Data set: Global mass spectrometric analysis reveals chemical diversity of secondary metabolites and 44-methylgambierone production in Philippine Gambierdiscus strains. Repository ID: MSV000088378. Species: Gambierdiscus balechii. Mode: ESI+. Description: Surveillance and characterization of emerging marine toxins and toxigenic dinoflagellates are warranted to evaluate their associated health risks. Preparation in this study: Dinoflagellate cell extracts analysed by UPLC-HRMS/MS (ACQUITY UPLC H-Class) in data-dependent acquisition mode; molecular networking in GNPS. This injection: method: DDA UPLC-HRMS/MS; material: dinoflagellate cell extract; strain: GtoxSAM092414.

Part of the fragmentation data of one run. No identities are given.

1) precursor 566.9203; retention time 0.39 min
158.9671 100
107.9663 52
178.1247 43
430.9216 31
475.8334 30
103.0778 26
133.0881 25
491.4786 24
511.2140 24
346.0720 22
442.8489 22
484.9459 22
485.2929 21
431.9033 20
486.7996 20
492.7041 19
549.3631 19
348.8638 19
372.9523 19
352.9496 17
385.1616 17
461.9485 17

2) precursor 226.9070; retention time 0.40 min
145.9245 100
100.1102 45
100.9266 37
110.0619 32
156.9921 27
117.9363 27
200.1135 24
101.9384 24
209.1720 23
136.9921 22
112.9723 21
128.0152 20
119.0878 19
143.9931 19
140.9623 18
151.1108 18
162.0909 18
127.0171 17
188.9817 16
118.0696 16
141.9601 16
165.0978 14

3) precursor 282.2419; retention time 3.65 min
135.1187 100
247.2467 93
265.2516 74
111.1163 63
121.1036 61
114.0907 59
149.1328 57
100.0754 51
107.0858 48
109.1024 45
163.1476 42
125.0989 34
123.1204 33
177.1621 27
142.1234 27
128.1009 26
139.1149 24
240.2733 20
191.1820 19
165.1583 15
137.1335 14
248.2451 13

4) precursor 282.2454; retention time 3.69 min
247.2435 100
265.2516 80
135.1163 73
111.1163 56
121.1013 54
149.1328 46
114.0907 39
109.1003 37
107.0836 34
100.0754 29
128.1055 29
125.0966 24
163.1502 19
177.1621 18
123.1159 17
139.1101 14
240.2701 12
142.1234 12
248.2419 11
191.1820 11
137.1358 10
165.1609 9

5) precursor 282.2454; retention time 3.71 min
247.2435 100
265.2516 72
135.1163 68
111.1141 48
121.0991 45
149.1303 43
109.1003 38
114.0885 31
107.0858 31
100.0754 28
125.0943 25
128.1055 19
163.1450 17
123.1181 15
139.1149 13
177.1648 13
248.2451 12
191.1763 11
142.1234 10
240.2701 10
266.2589 9
165.1609 9

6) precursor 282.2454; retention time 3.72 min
247.2403 100
265.2516 74
135.1139 67
111.1184 50
149.1328 48
121.1013 43
114.0929 39
109.1003 38
100.0754 29
128.1055 26
125.0966 25
107.0858 25
163.1476 24
123.1181 18
139.1101 18
142.1210 15
177.1648 13
248.2515 12
191.1763 11
137.1358 10
266.2623 10
240.2701 10

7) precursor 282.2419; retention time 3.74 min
247.2467 100
265.2549 66
149.1328 61
135.1139 61
121.0991 60
111.1163 48
128.1102 46
100.0774 36
107.0858 32
109.0960 31
125.1012 30
163.1450 28
114.0885 26
139.1173 25
248.2515 24
153.1321 22
123.1181 22
137.1311 19
177.1648 18
151.1460 18
240.2701 16
136.1194 14

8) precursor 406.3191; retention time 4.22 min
360.3219 100
361.3246 16
367.2802 4
362.3327 2
368.2886 2

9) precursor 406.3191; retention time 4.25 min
360.3219 100
361.3246 16
367.2841 5
368.2847 2
362.3288 1

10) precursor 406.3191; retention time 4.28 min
360.3219 100
361.3324 12
362.3288 2
367.2841 1

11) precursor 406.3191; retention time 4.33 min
360.3258 100
361.3246 13
362.3210 2

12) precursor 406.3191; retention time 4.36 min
360.3258 100
361.3285 14
362.3327 2

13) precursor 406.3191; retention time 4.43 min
360.3258 100
361.3285 14
362.3405 1

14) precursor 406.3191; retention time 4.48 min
360.3258 100
361.3285 13
362.3327 1

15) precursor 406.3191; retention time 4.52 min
360.3258 100
361.3246 12
362.3366 2

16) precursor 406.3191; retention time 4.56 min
360.3258 100
361.3324 14
362.3249 1

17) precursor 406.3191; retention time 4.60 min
360.3219 100
361.3246 13
362.3288 1
280.0994 1

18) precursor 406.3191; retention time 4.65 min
360.3219 100
361.3324 12
362.3171 1

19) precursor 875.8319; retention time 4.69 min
873.6934 100

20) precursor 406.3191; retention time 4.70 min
360.3219 100
361.3208 18
362.3366 2
365.2752 1

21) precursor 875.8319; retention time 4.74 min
873.6934 100

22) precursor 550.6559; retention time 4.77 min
550.6299 100

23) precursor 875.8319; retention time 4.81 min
873.6752 100

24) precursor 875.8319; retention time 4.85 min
873.6934 100

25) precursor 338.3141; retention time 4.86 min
256.2618 100
257.2683 8
301.0755 5

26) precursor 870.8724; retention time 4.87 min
551.4993 100
597.4861 21
552.5040 20
285.2180 16
313.2746 10
577.5253 8
267.2146 7
853.7120 7
598.4868 7
524.4836 7
550.4907 5
201.1656 4
523.4579 4
599.5133 4
596.4862 4
578.5092 4
549.4830 4
573.4954 3
854.7286 3
553.5096 3
268.2089 3
243.2128 3

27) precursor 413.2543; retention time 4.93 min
413.2589 100
371.1606 20
301.1394 15
372.1704 11
119.0856 9
366.3671 8
171.1009 8
175.9604 7
302.1451 6
125.0920 6
131.0705 6
149.0254 6
374.2416 6
149.1428 6
129.0568 5
317.2818 5
329.2966 5
123.1181 5
135.1163 5
267.2615 5
107.9620 4
183.1432 4

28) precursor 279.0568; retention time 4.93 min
201.0466 100
202.0487 5
149.0279 1

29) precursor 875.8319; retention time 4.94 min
873.6994 100

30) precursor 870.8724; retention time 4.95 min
551.4993 100
552.5136 21
597.4911 21
285.2180 11
577.5204 9
313.2710 9
524.4742 8
598.4868 8
853.7120 6
267.2079 6
599.4983 6
523.4626 6
852.7139 4
201.1598 4
550.4859 4
854.7286 4
624.5070 3
596.4612 3
578.5288 3
549.4830 3
573.4807 3
286.2348 2

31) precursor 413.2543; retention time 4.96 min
371.1685 100
107.9705 38
301.1323 38
149.0204 35
171.1116 32
189.0126 32
373.1657 31
397.3351 28
271.2264 24
372.1546 24
109.1024 23
137.1358 23
257.1895 23
111.0386 22
183.1820 22
341.2284 21
128.1472 20
159.1245 20
131.0963 18
133.1070 18
203.1525 18
215.1442 18

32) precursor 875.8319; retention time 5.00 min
873.6934 100

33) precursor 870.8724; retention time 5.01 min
551.4993 100
552.5040 23
597.4911 19
285.2146 13
853.7239 9
577.5253 8
523.4813 8
598.4868 7
524.4742 7
313.2746 7
267.2079 6
578.5190 5
201.1627 4
854.7405 4
550.4859 4
596.4862 3
599.4933 3
855.7697 3
314.2677 3
573.5052 3
852.7258 2
624.5274 2

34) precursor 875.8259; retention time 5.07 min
873.6873 100

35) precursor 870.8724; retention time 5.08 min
551.5041 100
597.4911 23
552.5088 18
285.2215 15
313.2674 11
267.2113 8
524.4695 8
577.5204 7
598.4918 7
853.7299 7
523.4766 5
201.1627 5
550.4955 4
855.7398 4
578.5092 3
573.4807 3
852.7079 3
286.2175 3
599.4883 3
314.2677 3
854.7226 3
549.4879 3

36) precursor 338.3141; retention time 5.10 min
321.3145 100
303.3021 82
135.1163 46
149.1303 38
109.0981 37
121.0991 37
111.1163 34
114.0907 27
301.0755 25
123.1159 22
100.0774 18
128.1078 18
163.1476 17
125.0943 16
322.3129 15
107.0836 15
304.3042 14
139.1125 13
142.1210 11
137.1311 11
177.1675 10
170.1521 9

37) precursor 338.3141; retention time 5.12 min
321.3145 100
303.3021 85
135.1163 42
149.1303 41
111.1141 34
301.0755 33
109.1003 33
121.0991 32
114.0907 30
123.1136 18
100.0754 17
128.1102 16
139.1125 15
177.1648 15
322.3129 15
125.0920 14
137.1311 14
304.3149 13
107.0836 13
142.1259 11
163.1528 11
156.1370 9

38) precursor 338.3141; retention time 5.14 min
301.0755 100
303.3021 82
321.3181 76
135.1163 42
111.1120 34
109.1003 33
149.1303 30
121.0968 28
114.0907 25
125.0966 25
123.1181 23
128.1102 21
100.0754 21
322.3165 21
163.1476 20
139.1101 20
107.0836 18
198.1847 16
153.1296 15
142.1210 15
177.1675 14
304.3007 14

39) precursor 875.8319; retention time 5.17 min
873.6994 100

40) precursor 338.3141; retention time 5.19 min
301.0720 100
321.3181 21
303.3021 21
111.0796 14
109.0960 13
114.0951 11
128.1055 11
121.1036 11
123.1159 10
135.1139 10
149.1353 10
107.0836 8
163.1450 8
142.1259 8
125.1012 7
170.1547 7
100.0774 6
139.1149 6
256.2585 6
191.1792 6
205.1961 6
304.3113 5

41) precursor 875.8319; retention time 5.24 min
873.7055 100

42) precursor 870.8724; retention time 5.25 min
551.5041 100
597.4861 25
552.5040 19
285.2249 11
524.4742 10
313.2710 9
577.5106 8
853.7239 7
598.4818 7
267.2113 6
201.1627 5
523.4626 5
553.5240 4
550.5003 4
578.5092 4
573.4857 3
596.4862 3
549.4879 3
854.7346 3
570.4566 2
286.2314 2
579.5283 2

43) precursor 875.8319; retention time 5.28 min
873.6813 100

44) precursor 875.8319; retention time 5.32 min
873.7055 100

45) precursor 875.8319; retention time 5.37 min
873.6994 100

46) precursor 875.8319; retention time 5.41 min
873.6813 100

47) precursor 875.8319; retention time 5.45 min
873.6994 100

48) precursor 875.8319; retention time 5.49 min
873.6934 100

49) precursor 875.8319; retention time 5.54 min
873.6994 100

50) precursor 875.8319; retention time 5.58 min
873.6994 100

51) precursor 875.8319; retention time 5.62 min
873.6934 100

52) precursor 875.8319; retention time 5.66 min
873.7055 100

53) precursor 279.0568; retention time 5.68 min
201.0466 100
202.0487 4

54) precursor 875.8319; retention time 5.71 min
873.6934 100

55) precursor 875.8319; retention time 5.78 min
873.6813 100

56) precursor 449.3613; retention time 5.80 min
449.3658 100
149.0204 48
150.0262 24
226.9523 22
158.9620 18
344.2245 11
155.0726 9
145.1322 8
167.0358 8
283.2725 8
168.0342 7
245.1407 7
407.3489 7
213.9544 7
371.1527 7
175.9658 7
107.9620 6
151.1032 6
210.1467 6
296.8867 6
135.0402 6
181.0201 6

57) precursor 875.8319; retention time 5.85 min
873.6934 100

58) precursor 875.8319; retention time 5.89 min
873.6934 100

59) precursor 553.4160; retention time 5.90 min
313.1805 100
314.1879 7
315.1751 2
263.1962 2
551.6339 1

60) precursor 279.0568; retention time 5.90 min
201.0466 100
202.0458 6
173.0494 1

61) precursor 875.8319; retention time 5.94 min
873.6813 100

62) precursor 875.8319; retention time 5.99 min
873.7055 100

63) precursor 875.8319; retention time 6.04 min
875.7085 100
874.7037 32
